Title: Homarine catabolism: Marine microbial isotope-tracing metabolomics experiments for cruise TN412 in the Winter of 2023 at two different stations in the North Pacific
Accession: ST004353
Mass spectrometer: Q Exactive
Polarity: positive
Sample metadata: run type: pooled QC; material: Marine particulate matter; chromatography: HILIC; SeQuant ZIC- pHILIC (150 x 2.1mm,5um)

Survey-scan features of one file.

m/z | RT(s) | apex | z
127.050 | 425 | 4.6e4 | -
115.050 | 425 | 4.4e4 | -
130.086 | 425 | 4.4e4 | -
245.150 | 425 | 4.1e4 | -
246.145 | 425 | 4.0e4 | -
93.045 | 425 | 3.8e4 | -
96.064 | 425 | 3.7e4 | -
60.058 | 425 | 3.0e4 | -
143.065 | 425 | 2.9e4 | -
316.188 | 425 | 2.9e4 | -
112.420 | 426 | 3.0e4 | -
127.073 | 428 | 7.1e4 | -
257.267 | 428 | 5.4e4 | -
204.079 | 429 | 3.0e4 | -
112.087 | 430 | 1.3e5 | -
304.248 | 430 | 3.2e4 | -
175.002 | 430 | 2.9e4 | -
77.039 | 432 | 3.6e4 | -
159.028 | 434 | 8.0e4 | -
138.043 | 434 | 7.9e4 | -
428.276 | 434 | 3.1e4 | -
213.094 | 435 | 6.7e4 | -
120.066 | 435 | 3.6e4 | -
112.420 | 435 | 3.3e4 | -
165.114 | 437 | 3.5e5 | -
114.066 | 437 | 3.4e5 | -
127.087 | 437 | 3.4e5 | -
165.077 | 437 | 3.3e5 | -
138.103 | 437 | 3.2e5 | -
202.108 | 437 | 3.0e5 | -
111.056 | 437 | 2.9e5 | -
108.056 | 437 | 2.8e5 | -
176.093 | 437 | 2.8e5 | -
109.076 | 437 | 2.8e5 | -
148.087 | 437 | 2.7e5 | -
103.087 | 437 | 2.5e5 | -
138.055 | 437 | 2.3e5 | -
232.119 | 437 | 2.2e5 | -
100.051 | 437 | 2.2e5 | -
134.071 | 437 | 2.2e5 | -
182.103 | 437 | 2.0e5 | -
139.087 | 437 | 2.0e5 | -
195.124 | 437 | 1.9e5 | -
87.056 | 437 | 1.7e5 | -
195.088 | 437 | 1.7e5 | -
99.092 | 437 | 1.6e5 | -
233.114 | 437 | 1.5e5 | -
81.045 | 437 | 1.5e5 | -
196.108 | 437 | 1.4e5 | -
96.056 | 437 | 1.3e5 | -
231.135 | 437 | 1.3e5 | -
236.114 | 437 | 1.3e5 | -
129.066 | 437 | 1.2e5 | -
123.056 | 437 | 1.2e5 | -
100.040 | 437 | 1.2e5 | -
107.061 | 437 | 1.0e5 | -
85.040 | 437 | 1.0e5 | -
150.077 | 437 | 1.0e5 | -
246.135 | 437 | 9.0e4 | -
71.061 | 437 | 9.0e4 | -
228.124 | 437 | 8.4e4 | -
263.125 | 437 | 8.0e4 | -
186.124 | 437 | 7.5e4 | -
69.045 | 437 | 7.3e4 | -
72.045 | 437 | 7.3e4 | -
198.124 | 437 | 7.2e4 | -
244.119 | 437 | 6.4e4 | -
130.061 | 437 | 6.2e4 | -
141.113 | 437 | 5.6e4 | -
270.148 | 437 | 4.9e4 | -
230.140 | 437 | 4.9e4 | -
240.109 | 437 | 3.9e4 | -
226.108 | 437 | 3.8e4 | -
68.050 | 437 | 3.8e4 | -
128.954 | 438 | 2.2e5 | -
384.358 | 438 | 4.0e4 | -
228.098 | 441 | 9.8e4 | -
222.112 | 441 | 3.0e4 | -
112.175 | 442 | 4.1e4 | -
112.420 | 442 | 3.8e4 | -
187.058 | 442 | 3.2e4 | -
107.967 | 444 | 2.9e4 | -
212.139 | 446 | 4.3e4 | -
130.061 | 446 | 3.0e4 | -
196.064 | 446 | 6.2e4 | -
285.144 | 446 | 5.9e4 | -
252.048 | 446 | 5.5e4 | -
143.118 | 446 | 3.4e4 | -
159.030 | 446 | 3.3e4 | -
166.975 | 447 | 4.3e4 | -
148.097 | 447 | 3.5e4 | -
154.086 | 447 | 3.3e4 | -
377.053 | 447 | 3.1e4 | -
326.056 | 449 | 6.8e4 | -
437.161 | 449 | 3.4e4 | -
114.128 | 449 | 3.2e4 | -
222.020 | 450 | 3.3e4 | -
89.080 | 450 | 2.8e4 | -
171.138 | 451 | 3.2e4 | -
147.080 | 451 | 2.9e4 | -
